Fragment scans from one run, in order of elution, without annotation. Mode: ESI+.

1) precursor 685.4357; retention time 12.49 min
m/z: 129.0597,184.0726,263.2348,303.2427,371.2428,403.3304,547.4662,548.4762,674.0562,681.5184,682.5588,683.3990,683.5085,685.4337
Intensity: 0.06,0.31,0.05,0.05,0.05,0.06,0.05,0.08,0.05,0.11,0.09,0.05,0.14,1.00

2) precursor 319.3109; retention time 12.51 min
m/z: 82.9420,121.0720,122.0796,123.0893,149.1069,153.0229,153.1308,186.0309,192.1671,236.1122,256.1168,298.0271,317.0408,319.3135
Intensity: 0.07,0.03,0.04,0.19,0.03,0.03,0.05,0.04,0.03,0.02,0.04,0.03,0.03,1.00

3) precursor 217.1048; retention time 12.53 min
m/z: 80.9446,126.0878,135.9252,151.9433,176.0819,194.0010,197.9415,198.2171,217.1033
Intensity: 0.10,0.08,0.13,0.08,0.07,0.07,0.14,0.09,1.00

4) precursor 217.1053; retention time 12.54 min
m/z: 80.9474,90.9750,124.0833,133.9349,135.9241,157.1401,159.0920,217.1057
Intensity: 0.08,0.06,0.07,0.06,0.06,0.08,0.06,1.00

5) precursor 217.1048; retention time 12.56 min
m/z: 133.9254,135.9186,149.0480,151.1632,151.9427,153.9324,176.1226,193.0028,201.1145,217.1050
Intensity: 0.03,0.04,0.10,0.06,0.12,0.03,0.05,0.05,0.03,1.00

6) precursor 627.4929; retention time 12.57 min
m/z: 115.0844,133.0965,219.1396,301.2190,346.2483,365.3220,366.2997,383.3367,624.4640,625.3617,625.4260,625.4786,625.5513,627.4952
Intensity: 0.14,0.04,0.05,0.04,0.05,0.06,0.04,0.07,0.09,0.06,0.20,1.00,0.29,0.61

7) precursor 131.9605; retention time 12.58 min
m/z: 86.0947,88.0042,89.0051,98.9463,121.9646,131.9617
Intensity: 0.27,0.05,0.05,0.04,1.00,0.25

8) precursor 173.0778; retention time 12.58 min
m/z: 86.0942,95.9470,127.9498,129.9471,130.0634,148.9744,149.9685,151.9321,173.0789
Intensity: 0.06,0.08,0.07,0.05,0.16,0.12,0.06,0.04,1.00

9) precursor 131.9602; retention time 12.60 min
m/z: 86.0943,112.0145,116.9733,117.9536,121.9644,123.9635,131.9604
Intensity: 0.14,0.04,0.04,0.03,1.00,0.06,0.33

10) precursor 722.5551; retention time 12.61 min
m/z: 124.9975,146.9794,184.0735,542.4903,557.5345,578.5214,582.5479,585.4816,603.4393,666.4901,685.4525,719.5706,720.5753,722.5544
Intensity: 0.08,0.07,0.93,0.06,0.05,0.04,0.10,0.05,0.04,0.06,0.05,0.26,0.17,1.00

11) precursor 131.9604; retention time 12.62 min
m/z: 86.0943,111.0173,121.9643,122.9706,123.9582,131.9605
Intensity: 0.16,0.05,1.00,0.03,0.03,0.17

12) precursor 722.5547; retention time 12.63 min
m/z: 124.9988,184.0737,542.4875,543.4967,556.5350,557.5367,582.5434,585.4877,666.4847,685.4378,719.5763,720.4569,720.5696,722.5547
Intensity: 0.06,1.00,0.12,0.06,0.07,0.09,0.07,0.10,0.10,0.07,0.14,0.05,0.18,0.86

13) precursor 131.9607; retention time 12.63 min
m/z: 97.0083,111.0227,121.9646,122.9644,123.9616,131.9599
Intensity: 0.05,0.04,1.00,0.03,0.07,0.14

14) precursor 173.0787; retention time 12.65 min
m/z: 130.0596,133.9323,148.9747,150.9189,173.0774
Intensity: 0.13,0.05,0.15,0.04,1.00

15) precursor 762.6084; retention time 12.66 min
m/z: 184.0741,185.0721,282.2797,300.2872,564.5343,582.5490,583.5456,600.5581,601.5584,602.5710,758.5690,759.5747,760.5800,762.6038
Intensity: 0.64,0.07,0.21,0.08,0.07,0.35,0.13,1.00,0.39,0.08,0.09,0.27,0.09,0.09

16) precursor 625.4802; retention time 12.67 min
m/z: 115.0856,141.0638,159.0735,204.0855,219.1375,236.1438,318.2191,346.2432,347.3033,365.3246,366.3113,383.3314,623.4681,625.4829
Intensity: 0.10,0.02,0.02,0.02,0.03,0.02,0.02,0.06,0.02,0.08,0.02,0.08,0.05,1.00

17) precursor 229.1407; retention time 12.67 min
m/z: 130.1587,155.0116,169.9368,184.8906,186.9761,189.1128,206.0097,229.1395
Intensity: 0.07,0.05,0.05,0.05,0.07,0.06,0.06,1.00

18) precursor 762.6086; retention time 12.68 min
m/z: 184.0744,264.2700,282.2817,300.2896,310.3107,546.5230,564.5281,582.5514,583.5519,600.5565,601.5541,602.5628,758.5782,759.5747
Intensity: 1.00,0.17,0.40,0.18,0.12,0.09,0.14,0.63,0.24,0.94,0.40,0.11,0.11,0.26

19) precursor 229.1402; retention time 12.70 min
m/z: 102.0888,121.9733,131.0596,186.9792,187.0524,189.0931,211.1234,229.1427
Intensity: 0.08,0.06,0.12,0.07,0.05,0.10,0.09,1.00

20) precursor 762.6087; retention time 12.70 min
m/z: 184.0730,264.2656,282.2793,300.2937,310.3060,564.5355,582.5482,583.5535,600.5579,601.5587,602.5566,759.5721,760.5826,762.6147
Intensity: 1.00,0.14,0.15,0.18,0.12,0.10,0.34,0.22,0.83,0.39,0.07,0.20,0.14,0.07

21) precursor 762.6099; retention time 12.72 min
m/z: 184.0735,264.2727,282.2784,300.2907,310.3079,318.3065,564.5367,582.5474,583.5513,600.5599,601.5574,623.5059,759.5771,760.5778
Intensity: 0.77,0.12,0.36,0.17,0.07,0.07,0.06,0.29,0.14,1.00,0.40,0.05,0.29,0.06

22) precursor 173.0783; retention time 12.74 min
m/z: 130.0554,144.9952,158.9690,173.0783
Intensity: 0.09,0.10,0.07,1.00

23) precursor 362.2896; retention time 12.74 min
m/z: 88.0182,89.0615,106.0633,149.1337,181.0066,191.0038,202.8742,213.0424,222.1068,231.8558,328.3033,329.3012,360.2348,362.2866
Intensity: 0.07,0.05,1.00,0.05,0.06,0.07,0.06,0.11,0.08,0.08,0.07,0.07,0.08,0.09

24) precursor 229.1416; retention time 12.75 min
m/z: 91.9787,97.0653,117.9751,141.9810,148.0907,163.9628,181.9732,186.0888,186.9802,189.1192,190.8975,229.1397
Intensity: 0.07,0.10,0.04,0.04,0.03,0.06,0.03,0.05,0.06,0.09,0.07,1.00

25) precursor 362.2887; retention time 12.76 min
m/z: 79.0561,106.0638,107.0674,118.0623,191.0023,200.0504,228.0482,256.2657,338.7480,339.2154,339.7237,340.2076,352.2538,362.2850
Intensity: 0.07,1.00,0.09,0.05,0.05,0.04,0.05,0.05,0.06,0.06,0.06,0.07,0.08,0.10

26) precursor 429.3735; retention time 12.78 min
m/z: 81.0725,163.1142,165.0894,177.0910,233.1534,303.2291,317.2478,345.2978,373.3073,409.7708,411.3569,418.7860,427.2956,429.3745
Intensity: 0.11,0.17,0.78,0.12,0.12,0.10,0.13,0.10,0.12,0.15,0.11,0.11,0.26,1.00

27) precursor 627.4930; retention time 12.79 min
m/z: 115.0839,366.3094,383.3261,625.4010,625.4807,625.5490,627.4926
Intensity: 0.04,0.03,0.03,0.04,1.00,0.19,0.27

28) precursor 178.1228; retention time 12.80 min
m/z: 91.0424,119.0472,135.9265,138.0913,149.1333,153.9353,155.9248,162.0681,178.1243
Intensity: 0.07,0.19,0.09,0.10,0.07,0.07,0.08,0.05,1.00

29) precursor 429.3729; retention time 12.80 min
m/z: 145.1044,149.0988,163.1133,165.0925,177.0923,206.1380,207.2221,219.1387,229.1658,357.1152,374.3911,411.3624,427.3051,429.3745
Intensity: 0.07,0.07,0.08,0.38,0.09,0.07,0.07,0.08,0.06,0.07,0.06,0.06,0.10,1.00

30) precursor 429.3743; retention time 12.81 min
m/z: 164.1199,165.0904,179.0967,191.1090,205.1160,240.9842,261.1864,275.1909,316.2134,427.1947,427.2569,427.2961,427.3748,429.3752
Intensity: 0.10,0.54,0.11,0.18,0.11,0.13,0.21,0.09,0.09,0.08,0.13,0.25,0.09,1.00

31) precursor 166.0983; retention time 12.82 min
m/z: 120.0766,124.0844,148.0833,166.0963
Intensity: 0.08,0.21,0.05,1.00

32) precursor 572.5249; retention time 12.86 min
m/z: 252.2723,254.2809,264.2678,270.2827,272.2602,282.2796,300.2877,389.2526,389.7662,536.5105,554.5195,555.5170,569.4172,572.5269
Intensity: 0.08,0.05,0.18,0.06,0.06,0.43,0.10,0.06,0.08,0.10,0.42,0.24,0.05,1.00

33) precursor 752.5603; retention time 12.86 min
m/z: 121.0996,133.0993,184.0737,307.3028,312.3289,361.2772,362.2803,392.2884,393.2900,611.5420,612.5336,694.5288,749.5184,752.5646
Intensity: 0.33,0.28,0.92,0.23,0.32,1.00,0.78,0.20,0.21,0.47,0.30,0.24,0.78,0.66

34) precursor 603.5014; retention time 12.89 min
m/z: 135.1148,174.1228,187.1473,195.9195,307.2662,389.3446,417.3719,489.3845,503.4041,521.4646,540.4407,585.4800,601.4338,601.4864
Intensity: 0.19,0.13,0.15,0.13,0.38,0.17,0.34,0.22,0.25,0.15,0.13,0.39,0.20,1.00

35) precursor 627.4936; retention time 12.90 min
m/z: 115.0860,318.2162,383.3304,625.4806,625.5519,627.4938
Intensity: 0.06,0.03,0.04,1.00,0.23,0.37

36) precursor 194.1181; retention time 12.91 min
m/z: 135.0734,153.0679,194.1151
Intensity: 0.08,0.11,1.00

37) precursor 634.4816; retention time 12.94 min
m/z: 266.2866,271.2285,272.2355,279.2281,285.2426,364.2657,378.2787,493.4549,494.4673,525.4513,631.5017,631.5500,632.4661,634.4868
Intensity: 0.19,1.00,0.17,0.17,0.31,0.34,0.19,0.42,0.17,0.17,0.27,0.20,0.26,0.98

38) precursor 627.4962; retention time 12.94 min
m/z: 318.2156,357.3100,365.3130,366.3065,384.3286,625.3602,625.3920,625.4824,625.5431,627.4921
Intensity: 0.04,0.04,0.06,0.04,0.03,0.03,0.05,1.00,0.30,0.66

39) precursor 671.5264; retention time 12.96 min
m/z: 131.0899,184.0753,267.2635,502.1482,635.4814,646.4382,659.4743,668.4946,668.5399,669.4291,669.4692,669.5060,669.6319,671.5250
Intensity: 0.08,0.08,0.07,0.07,0.10,0.09,0.07,0.08,0.07,0.17,0.13,0.31,0.08,1.00

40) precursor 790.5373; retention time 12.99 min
m/z: 105.0739,117.0650,121.0989,184.0737,308.2951,649.5209,650.5232,651.5313,725.5459,726.5687,786.4940,787.5118,787.5835,790.5436
Intensity: 0.05,0.07,0.05,0.35,0.05,1.00,0.32,0.12,0.09,0.05,0.05,0.07,0.05,0.51

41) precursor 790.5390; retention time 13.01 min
m/z: 184.0723,185.0796,189.1328,265.2553,386.2785,649.5203,650.5237,651.5146,653.5176,666.4969,725.5748,786.5101,788.5139,790.5410
Intensity: 0.38,0.06,0.07,0.08,0.09,1.00,0.51,0.09,0.06,0.06,0.19,0.07,0.08,0.74

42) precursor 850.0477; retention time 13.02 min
m/z: 184.0759,232.9251,236.9634,552.0408,563.9741,584.9775,686.4775,807.6927,807.9170,807.9966,808.9992,810.0148,848.4522,850.0558
Intensity: 0.06,0.04,0.04,0.04,0.06,0.03,0.04,0.04,0.05,1.00,0.18,0.09,0.07,0.26

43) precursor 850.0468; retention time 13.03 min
m/z: 276.9736,451.9578,523.9538,575.5186,669.4766,675.9835,702.4368,744.5084,807.8137,808.0002,809.0135,847.6273,848.5342,850.0422
Intensity: 0.06,0.06,0.05,0.05,0.06,0.14,0.05,0.05,0.06,1.00,0.19,0.04,0.04,0.43

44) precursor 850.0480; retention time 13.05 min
m/z: 164.9155,245.9359,319.9433,339.9138,431.9445,563.9070,577.5356,675.9860,753.4933,807.9031,807.9999,809.0043,809.9958,850.0397
Intensity: 0.06,0.07,0.08,0.04,0.07,0.06,0.05,0.04,0.04,0.05,1.00,0.18,0.08,0.26

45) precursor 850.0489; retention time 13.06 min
m/z: 169.0568,227.9223,245.9422,246.9107,254.9695,276.0113,325.1970,359.1246,576.4980,667.6537,675.9802,808.0009,808.9714,850.0596
Intensity: 0.04,0.04,0.04,0.04,0.06,0.04,0.04,0.04,0.05,0.05,0.13,1.00,0.08,0.22

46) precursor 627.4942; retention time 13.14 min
m/z: 115.0860,189.1693,237.1123,365.3124,366.3292,591.5007,611.5156,613.5253,624.4868,625.3997,625.4824,625.5536,625.6210,627.4976
Intensity: 0.04,0.03,0.03,0.04,0.05,0.04,0.03,0.05,0.04,0.12,0.38,0.11,0.04,1.00

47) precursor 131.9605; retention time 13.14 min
m/z: 86.0958,111.0208,121.9641,123.9627,130.0154,131.9599
Intensity: 0.09,0.06,1.00,0.07,0.05,0.14

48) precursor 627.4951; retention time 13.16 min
m/z: 121.1021,175.1114,289.1786,344.2209,365.3274,383.3251,384.3306,571.5117,624.3891,624.5894,625.3939,625.4818,625.5601,627.4992
Intensity: 0.02,0.02,0.02,0.02,0.02,0.02,0.02,0.02,0.02,0.02,0.06,0.21,0.12,1.00

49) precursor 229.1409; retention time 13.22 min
m/z: 119.9725,148.0843,149.0691,150.0617,153.0959,163.9247,182.1253,184.8882,190.1019,212.1031,229.1408
Intensity: 0.12,0.08,0.07,0.07,0.11,0.07,0.08,0.06,0.05,0.09,1.00

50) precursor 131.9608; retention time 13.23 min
m/z: 86.0950,88.0043,103.9405,106.0664,121.0220,121.9653,123.9632,131.9603
Intensity: 0.19,0.04,0.04,0.04,0.05,1.00,0.09,0.18

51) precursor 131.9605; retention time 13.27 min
m/z: 88.0029,89.0009,97.0125,98.9955,99.0273,109.0161,111.0191,114.0157,120.0235,121.0195,121.9658,122.9638,124.9645,131.9593
Intensity: 0.51,0.12,0.35,0.18,0.17,0.12,0.13,0.17,0.22,0.15,1.00,0.12,0.12,0.11

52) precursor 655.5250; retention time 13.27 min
m/z: 83.0861,106.0479,145.0621,233.2293,280.2801,308.2582,326.2706,413.2993,550.4897,637.5137,638.5097,653.4597,653.5107,655.5295
Intensity: 0.13,0.16,0.27,0.17,0.14,0.97,0.29,0.22,0.23,0.77,0.16,0.23,1.00,1.00

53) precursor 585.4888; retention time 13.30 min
m/z: 131.0849,133.1011,147.1152,175.1423,187.1486,277.2139,307.2625,475.3761,521.4378,539.4525,567.4725,568.4908,583.4633,585.4901
Intensity: 0.06,0.07,0.05,0.05,0.06,0.09,0.05,0.05,0.06,0.05,0.09,0.07,0.06,1.00

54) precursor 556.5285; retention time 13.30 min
m/z: 123.1149,252.2669,264.2697,265.2514,282.2719,284.2878,300.2876,318.2992,319.3089,520.5119,537.5037,538.5151,539.5397,556.5317
Intensity: 0.07,0.09,0.44,0.07,0.13,0.14,0.21,0.15,0.10,0.12,0.10,0.39,0.13,1.00

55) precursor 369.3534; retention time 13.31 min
m/z: 95.0829,109.1008,119.0859,123.1161,133.1019,135.1161,147.1170,149.1313,161.1327,162.1346,175.1474,215.1823,287.2724,369.3527
Intensity: 0.04,0.03,0.03,0.05,0.03,0.08,0.15,0.07,0.07,0.04,0.06,0.03,0.03,1.00

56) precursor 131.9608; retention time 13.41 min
m/z: 86.0953,88.0014,89.9310,111.0220,120.0238,121.9646,123.9681,131.9596
Intensity: 0.05,0.06,0.07,0.11,0.08,1.00,0.04,0.15

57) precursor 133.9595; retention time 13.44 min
m/z: 87.0977,105.0683,123.9633,124.9634,125.9527,133.9583
Intensity: 0.06,0.05,1.00,0.07,0.03,0.11

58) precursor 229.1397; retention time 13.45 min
m/z: 103.9859,119.9749,147.0889,148.0798,163.9658,168.0626,179.0566,187.0613,188.1217,229.1412
Intensity: 0.06,0.18,0.09,0.09,0.17,0.07,0.10,0.05,0.09,1.00

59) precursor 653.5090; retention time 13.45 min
m/z: 213.7926,233.1483,331.1792,344.2295,346.2495,348.2105,351.3270,590.5215,605.4941,614.3849,650.4663,651.4470,651.5017,653.5111
Intensity: 0.04,0.05,0.04,0.11,0.08,0.04,0.04,0.05,0.06,0.03,0.07,0.07,0.59,1.00

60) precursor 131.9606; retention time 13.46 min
m/z: 86.0933,121.9646,123.9653,131.9575
Intensity: 0.12,1.00,0.04,0.12

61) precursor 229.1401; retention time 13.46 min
m/z: 116.9423,129.9728,131.9662,160.0845,162.9698,163.9637,169.0821,181.9779,186.9785,205.9896,229.1421
Intensity: 0.09,0.11,0.06,0.06,0.07,0.26,0.07,0.11,0.17,0.05,1.00

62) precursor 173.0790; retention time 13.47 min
m/z: 87.0430,112.0496,131.0647,148.9270,151.9373,173.0777
Intensity: 0.16,0.10,0.11,0.13,0.18,1.00

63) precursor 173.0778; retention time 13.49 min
m/z: 112.0759,130.0624,158.9707,173.0772
Intensity: 0.11,0.12,0.05,1.00

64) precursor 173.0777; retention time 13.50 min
m/z: 130.0437,148.9737,158.9742,173.0769
Intensity: 0.06,0.22,0.11,1.00

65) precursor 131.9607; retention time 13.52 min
m/z: 83.0845,86.0937,95.0838,121.9636,131.9603
Intensity: 0.04,0.12,0.04,1.00,0.29

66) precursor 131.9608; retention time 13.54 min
m/z: 86.0946,111.0186,121.9046,121.9636,131.9598
Intensity: 0.11,0.07,0.04,1.00,0.20

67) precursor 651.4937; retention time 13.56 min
m/z: 109.0994,122.1072,180.1129,232.1524,259.1719,268.2719,283.0614,344.2348,346.2505,648.3480,648.4266,649.4163,649.4785,651.4938
Intensity: 0.04,0.04,0.03,0.04,0.03,0.03,0.03,0.12,0.07,0.03,0.05,0.04,0.07,1.00

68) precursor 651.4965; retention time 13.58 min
m/z: 173.0960,220.1393,256.9649,310.3147,313.1363,344.2348,346.2482,347.2461,370.1971,414.2085,648.4394,649.4344,649.4843,651.4969
Intensity: 0.03,0.03,0.03,0.03,0.03,0.08,0.04,0.05,0.04,0.03,0.05,0.06,0.07,1.00

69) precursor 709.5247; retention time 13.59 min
m/z: 164.0100,184.0699,191.1345,243.0779,277.1722,366.1383,549.4814,566.5493,571.4655,706.4795,707.3042,707.4610,707.5698,709.5245
Intensity: 0.03,0.04,0.02,0.02,0.03,0.02,0.03,0.03,0.03,0.05,0.03,0.06,0.03,1.00

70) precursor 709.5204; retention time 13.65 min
m/z: 81.0684,101.0718,184.0731,186.0772,227.2126,243.0867,282.2776,671.4052,672.4113,706.1392,706.4279,706.5655,707.4685,709.5237
Intensity: 0.04,0.04,0.07,0.04,0.04,0.05,0.05,0.05,0.04,0.05,0.04,0.07,0.10,1.00

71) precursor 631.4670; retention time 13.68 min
m/z: 145.0228,267.1316,268.1362,324.1653,324.2051,325.2068,628.4254,628.5074,628.7528,629.0908,629.3652,629.4434,629.5095,631.4689
Intensity: 0.08,0.19,0.09,0.08,0.53,0.12,0.15,0.17,0.25,0.26,0.16,0.22,0.51,1.00

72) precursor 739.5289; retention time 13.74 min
m/z: 137.1363,164.0075,483.2820,484.3000,497.3117,599.5094,602.5191,679.4551,695.4695,735.4779,735.6047,736.4700,737.5160,739.5352
Intensity: 0.04,0.05,0.07,0.05,0.09,0.05,0.03,0.04,0.04,0.05,0.04,0.03,0.05,1.00

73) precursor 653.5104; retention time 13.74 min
m/z: 165.1030,221.1495,243.1487,248.1714,287.1602,330.2558,344.2311,346.2449,348.2614,610.7095,638.6060,651.4213,651.4933,653.5123
Intensity: 0.03,0.04,0.03,0.05,0.06,0.08,0.07,0.11,0.06,0.04,0.08,0.08,0.47,1.00

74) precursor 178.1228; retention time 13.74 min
m/z: 108.8886,108.9120,118.9652,119.0540,136.1177,159.9707,178.1243
Intensity: 0.07,0.07,0.07,0.19,0.08,0.14,1.00

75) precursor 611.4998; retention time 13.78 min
m/z: 133.0979,263.1656,330.2570,370.2363,371.2403,417.4154,446.2133,569.3439,608.4224,608.4868,608.5984,609.4188,609.4845,611.5035
Intensity: 0.11,0.10,0.15,0.19,0.18,0.08,0.06,0.06,0.72,0.10,0.08,0.42,0.87,1.00

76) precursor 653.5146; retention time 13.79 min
m/z: 165.1225,247.1611,259.2111,344.2325,345.2426,346.2477,380.2740,609.4186,610.4329,650.4130,650.4867,651.2188,651.4938,653.5128
Intensity: 0.03,0.05,0.04,0.11,0.03,0.05,0.04,0.10,0.03,0.03,0.04,0.04,0.28,1.00

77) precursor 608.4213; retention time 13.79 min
m/z: 137.1308,219.0927,263.2462,310.3081,333.0666,514.6552,564.2742,565.2727,566.2706,605.4015,605.4539,606.4096,606.4475,608.4211
Intensity: 0.07,0.07,0.08,0.08,0.18,0.08,0.22,0.29,0.15,0.14,0.15,0.07,0.13,1.00

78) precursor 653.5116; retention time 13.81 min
m/z: 189.1251,261.2194,275.1607,330.2492,343.4254,344.2341,346.2486,347.2512,609.4166,638.5972,650.4181,651.4198,651.4963,653.5126
Intensity: 0.04,0.05,0.03,0.03,0.04,0.08,0.12,0.04,0.09,0.05,0.07,0.08,0.39,1.00

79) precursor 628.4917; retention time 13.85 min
m/z: 267.1347,267.1541,324.2043,539.4470,560.4180,560.5002,561.5020,562.5101,587.5128,613.5142,625.3922,625.4670,626.3082,626.5371
Intensity: 0.05,0.05,0.13,0.04,0.04,1.00,0.45,0.06,0.05,0.04,0.07,0.04,0.05,0.04

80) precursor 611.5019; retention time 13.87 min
m/z: 116.8940,131.0867,166.1656,227.1810,285.2119,291.2331,388.3004,595.5029,608.4156,609.3096,609.3485,609.4214,609.4836,611.5056
Intensity: 0.06,0.04,0.04,0.06,0.05,0.04,0.04,0.06,0.37,0.07,0.06,0.13,0.59,1.00

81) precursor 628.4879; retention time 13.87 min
m/z: 135.1184,145.0275,197.1346,267.1366,300.2761,324.2032,560.5020,561.5034,562.5085,613.5162,625.3904,625.4885,626.3848,628.4945
Intensity: 0.04,0.04,0.04,0.09,0.05,0.14,1.00,0.26,0.09,0.04,0.10,0.07,0.04,0.13

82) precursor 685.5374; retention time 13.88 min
m/z: 101.0699,248.2706,263.1696,282.2862,318.2969,377.2699,560.5045,619.5003,631.4661,664.6106,682.6278,683.5283,683.6267,685.5341
Intensity: 0.14,0.05,0.08,0.05,0.05,0.06,0.21,0.06,0.06,0.06,0.07,0.19,0.05,1.00

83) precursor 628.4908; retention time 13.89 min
m/z: 267.1366,289.8143,324.2047,325.2043,357.0696,560.5010,561.4532,561.5052,613.5164,625.3929,625.4844,626.3945,626.4284,628.4966
Intensity: 0.13,0.05,0.11,0.05,0.04,1.00,0.04,0.34,0.10,0.09,0.09,0.05,0.04,0.10

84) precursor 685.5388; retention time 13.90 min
m/z: 137.0966,282.2800,445.3668,560.5018,561.4966,642.4668,645.4169,664.6157,682.5444,682.6291,683.3899,683.5325,683.6273,685.5431
Intensity: 0.03,0.05,0.04,0.06,0.03,0.03,0.04,0.04,0.03,0.09,0.03,0.14,0.05,1.00

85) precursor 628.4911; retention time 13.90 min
m/z: 145.0201,166.0934,213.0807,267.1377,268.1367,307.2356,312.2625,324.2055,560.5018,561.5084,562.5174,591.4622,625.3925,628.4928
Intensity: 0.05,0.05,0.05,0.12,0.06,0.05,0.05,0.22,1.00,0.38,0.12,0.08,0.09,0.14

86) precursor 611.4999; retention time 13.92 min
m/z: 95.0829,145.0380,263.1617,339.2915,370.2207,471.3672,511.4004,547.5070,549.3395,608.4698,608.5762,609.3469,609.4788,611.5011
Intensity: 0.04,0.04,0.11,0.03,0.04,0.04,0.03,0.03,0.03,0.03,0.05,0.10,0.38,1.00

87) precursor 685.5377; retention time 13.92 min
m/z: 264.2715,265.2690,282.2816,313.2751,485.3950,560.5044,631.4647,664.6180,682.5555,682.6337,683.4169,683.5295,683.9496,685.5364
Intensity: 0.06,0.04,0.06,0.05,0.06,0.06,0.07,0.07,0.06,0.09,0.06,0.08,0.04,1.00

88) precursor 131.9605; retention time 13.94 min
m/z: 86.0952,121.9645,123.9652,131.9584
Intensity: 0.05,1.00,0.07,0.15

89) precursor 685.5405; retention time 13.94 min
m/z: 300.2926,377.2620,560.4952,561.4971,615.4904,627.0214,641.4518,642.4417,664.6140,682.4877,682.5483,682.6429,683.5472,685.5397
Intensity: 0.03,0.03,0.11,0.03,0.03,0.03,0.03,0.03,0.04,0.03,0.03,0.03,0.06,1.00

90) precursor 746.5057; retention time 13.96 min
m/z: 120.9643,164.0096,335.1603,602.5375,605.4820,619.4060,703.4782,704.4742,743.5280,743.5648,743.8643,744.5565,744.8461,746.5168
Intensity: 0.09,0.21,0.08,0.08,0.21,0.08,0.35,0.15,0.13,0.08,0.08,0.09,0.71,1.00

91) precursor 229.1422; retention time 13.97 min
m/z: 114.9475,119.9757,129.9653,145.9570,148.9711,153.0665,163.9644,205.0065,212.1027,214.7834,229.1422
Intensity: 0.08,0.06,0.03,0.06,0.08,0.08,0.05,0.04,0.11,0.06,1.00

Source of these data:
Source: Mus musculus
MS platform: maXis
Study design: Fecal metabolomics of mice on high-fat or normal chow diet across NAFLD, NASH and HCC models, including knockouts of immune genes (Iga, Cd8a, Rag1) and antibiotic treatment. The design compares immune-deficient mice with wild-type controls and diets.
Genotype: Iga knockout
Time: 6 months
Extract: ethanol-water (9:1)
Treatment: high-fat diet
Health: NASH, obesity, no IgA
Method: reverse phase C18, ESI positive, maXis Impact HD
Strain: C57Bl/6
Antibiotics: none
Material: feces
Project: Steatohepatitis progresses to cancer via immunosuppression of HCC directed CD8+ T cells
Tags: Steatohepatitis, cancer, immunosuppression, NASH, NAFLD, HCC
